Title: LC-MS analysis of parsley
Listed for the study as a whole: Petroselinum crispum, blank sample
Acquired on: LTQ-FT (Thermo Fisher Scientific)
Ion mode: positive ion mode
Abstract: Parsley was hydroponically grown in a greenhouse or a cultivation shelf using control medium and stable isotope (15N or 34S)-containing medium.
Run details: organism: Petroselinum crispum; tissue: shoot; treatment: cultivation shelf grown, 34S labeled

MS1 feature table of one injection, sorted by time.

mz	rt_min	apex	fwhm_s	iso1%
1113.5555	51.78	4.6e4	11	49
1080.5595	51.78	4.0e4	13	133
953.4080	51.78	3.7e4	7	44
502.6336	51.78	3.7e4	13	-
1045.2475	51.81	8.5e4	15	51
902.3818	51.81	7.5e4	16	41
868.4432	51.81	7.0e4	13	88
463.1941	51.81	6.2e4	16	-
871.4518	51.81	5.9e4	16	45
1300.6607	51.81	4.4e4	11	137
789.8244	51.81	3.7e4	28	-
452.1979	51.84	1.1e5	16	36
295.1024	51.84	5.7e4	7	-
552.8826	51.84	5.7e4	37	-
614.3109	51.87	7.4e4	16	-
691.0941	51.87	5.9e4	5	-
478.1496	51.87	5.4e4	22	-
1022.5021	51.92	4.6e4	12	53
581.2442	51.95	6.5e4	16	35
699.2862	51.95	5.0e4	13	41
271.0601	51.98	4.3e4	15	18
466.2646	52.03	9.0e4	18	-
449.2382	52.03	7.1e4	14	-
271.0600	52.13	3.9e4	13	-
429.1390	52.16	5.4e4	16	22
614.3359	52.16	5.2e4	11	-
552.9057	52.16	4.7e4	24	-
665.1712	52.24	7.2e4	11	46
552.8965	52.24	4.2e4	8	-
531.2536	52.27	1.2e5	12	24
793.2185	52.32	1.2e5	15	37
614.3177	52.32	4.8e4	23	-
691.1055	52.32	4.1e4	32	-
819.3082	52.35	6.2e4	17	48
552.8820	52.35	4.2e4	12	-
614.3082	52.35	4.0e4	14	-
579.2449	52.41	1.2e5	12	26
641.1502	52.41	9.5e4	16	34
781.2187	52.53	9.9e4	16	40
723.1769	52.56	6.7e4	16	31
614.3351	52.59	3.9e4	16	-
849.2445	52.65	1.4e5	19	42
552.8909	52.65	3.7e4	28	-
637.1763	52.68	1.0e5	13	32
614.2986	52.68	4.1e4	7	-
691.0887	52.68	3.8e4	14	-
783.2341	52.74	7.9e4	17	39
658.2914	52.74	3.9e4	21	29
641.2650	52.78	1.2e5	21	32
751.2443	52.78	1.0e5	14	32
1099.8481	52.84	9.0e4	20	44
1100.5992	52.88	6.3e4	18	-
1099.5966	52.88	4.5e4	14	-
466.2646	52.88	3.8e4	14	25
865.3494	52.88	3.6e4	14	48
1100.0981	52.94	1.1e5	25	16
1100.3492	52.94	8.2e4	22	-
627.2857	52.94	3.9e4	16	27
857.2141	52.98	4.6e4	16	43
552.9045	53.08	3.7e4	6	-
614.3262	53.14	4.9e4	49	-
552.8959	53.14	4.4e4	9	-
677.2818	53.14	4.1e4	24	33
647.2710	53.17	7.1e4	14	29
510.1681	53.20	3.7e4	7	-
827.2030	53.25	7.4e4	17	43
614.3143	53.28	3.7e4	9	-
614.3319	53.34	4.1e4	9	-
479.1546	53.37	9.9e4	16	23
614.3380	53.43	4.6e4	20	-
691.1340	53.43	3.8e4	29	-
575.1393	53.55	1.3e5	24	28
411.0920	53.55	7.0e4	24	20
805.2188	53.62	8.6e4	19	47
614.3700	53.62	4.6e4	11	-
865.3495	53.68	6.7e4	17	51
879.2916	53.68	4.2e4	17	44
797.1928	53.71	6.7e4	15	45
619.2764	53.77	5.9e4	18	35
614.3201	53.77	4.4e4	9	-
271.0600	53.77	4.2e4	15	19
691.1099	53.77	3.9e4	9	-
552.8932	53.77	3.6e4	9	-
614.3433	53.83	4.7e4	21	-
552.9116	53.83	4.2e4	10	-
271.0600	53.86	4.2e4	32	-
861.1539	53.88	4.4e4	17	37
661.2869	53.91	4.4e4	20	39
595.1446	53.94	8.7e4	15	39
614.3341	53.97	4.5e4	7	-
691.1233	53.97	3.7e4	5	-
635.1970	53.99	9.3e4	14	33
614.3535	54.02	4.1e4	9	-
995.3756	54.02	3.9e4	14	52
552.9192	54.02	3.7e4	9	-
801.2239	54.08	5.8e4	28	42
653.3377	54.08	4.9e4	11	37
614.3224	54.11	3.8e4	18	-
614.3523	54.24	3.9e4	11	-
509.2017	54.30	9.5e4	17	28
614.3151	54.30	3.8e4	9	-
642.1820	54.36	6.1e4	16	38
951.3498	54.39	9.8e4	24	49
473.1442	54.39	4.3e4	20	27
614.3329	54.39	3.7e4	12	-
309.0968	54.42	9.0e4	22	17
490.1709	54.42	4.9e4	20	27
1023.3344	54.45	8.0e4	15	54
1027.3093	54.45	7.6e4	13	53
685.1765	54.48	4.0e4	17	33
552.9077	54.48	3.7e4	39	-
614.3517	54.55	4.2e4	11	-
675.2661	54.64	6.0e4	16	44
614.3246	54.64	4.4e4	14	-
552.8932	54.64	4.0e4	12	-
536.4155	54.67	4.7e4	12	34
581.2592	54.74	7.7e4	16	31
619.2760	54.77	1.3e5	16	36
563.1394	54.87	6.4e4	16	27
807.2348	54.90	1.1e5	17	39
691.1114	54.97	3.9e4	27	-
552.8842	54.97	3.6e4	19	-
528.3016	55.00	1.0e5	15	28
614.3144	55.00	4.4e4	21	-
937.3714	55.03	6.7e4	13	51
1005.2675	55.03	5.6e4	15	59
614.3322	55.03	4.5e4	12	-
552.9000	55.03	4.1e4	21	-
634.2136	55.10	6.7e4	27	-
395.0906	55.10	3.7e4	10	28
789.1884	55.13	7.8e4	23	40
614.3371	55.13	6.9e4	8	-
552.9075	55.13	6.4e4	10	-
581.1271	55.13	6.0e4	29	-
691.1245	55.13	5.7e4	15	-
612.0565	55.13	3.6e4	32	26
502.6410	55.13	3.6e4	10	-
1175.3265	55.16	1.3e5	19	61
453.1394	55.16	1.1e5	25	23
655.1663	55.16	9.9e4	15	37
614.3433	55.16	5.6e4	13	-
691.1331	55.16	4.9e4	13	-
586.6063	55.16	4.3e4	25	-
953.2366	55.19	1.1e5	23	49
552.9219	55.19	5.6e4	17	-
561.1605	55.19	5.4e4	27	-
584.2444	55.22	8.6e4	13	29
614.3607	55.22	6.2e4	27	-
597.1009	55.25	8.3e4	31	36
586.1045	55.25	6.3e4	25	-
560.1334	55.25	6.2e4	29	-
395.0908	55.25	4.2e4	17	-
1134.3122	55.29	1.3e5	27	68
614.3512	55.29	6.6e4	21	-
691.1443	55.29	5.7e4	21	-
562.1527	55.29	3.9e4	25	-
655.0944	55.32	6.2e4	31	-
614.3361	55.32	5.7e4	8	-
1141.3424	55.41	5.0e4	15	50
490.1709	55.48	6.0e4	15	26
839.2610	55.48	4.9e4	15	39
661.2868	55.57	9.0e4	25	38
675.2661	55.61	1.1e5	16	38
821.2496	55.61	5.0e4	16	48
787.2078	55.64	4.6e4	14	39
1203.3764	55.67	4.4e4	14	61
528.3014	55.67	4.4e4	14	26
831.2354	55.77	6.9e4	17	48
1105.2840	55.80	6.7e4	19	61
671.1068	55.83	9.9e4	21	-
639.1682	55.83	8.2e4	13	36
655.1430	55.86	1.4e5	17	36
494.1660	55.86	5.5e4	7	-
644.1471	55.89	1.3e5	15	59
435.1287	55.89	9.1e4	9	-
1287.2869	55.89	4.5e4	17	48
577.1747	55.89	3.8e4	7	-
639.1695	55.93	9.1e4	11	-
471.1402	55.93	6.9e4	20	18
1233.2891	55.93	6.6e4	16	55
952.2381	55.93	6.6e4	15	89
634.1934	55.93	6.1e4	20	26
636.1610	55.93	5.3e4	17	68
691.1146	55.96	7.8e4	11	-
494.1662	55.96	7.3e4	13	29
761.2299	55.96	4.6e4	16	33
435.1285	55.99	8.9e4	11	-
271.0813	55.99	7.1e4	18	-
923.2844	55.99	7.0e4	15	56
923.2174	55.99	6.8e4	11	78
1089.3261	55.99	6.4e4	15	58
586.2600	55.99	5.7e4	13	-
291.0863	55.99	4.0e4	51	-
453.1204	55.99	3.8e4	11	-
552.8886	56.02	1.1e5	6	-
662.2452	56.02	1.1e5	18	32
453.1304	56.02	1.0e5	22	21
691.1064	56.02	1.0e5	5	-
502.6309	56.02	7.7e4	11	-
490.1710	56.02	5.4e4	13	-
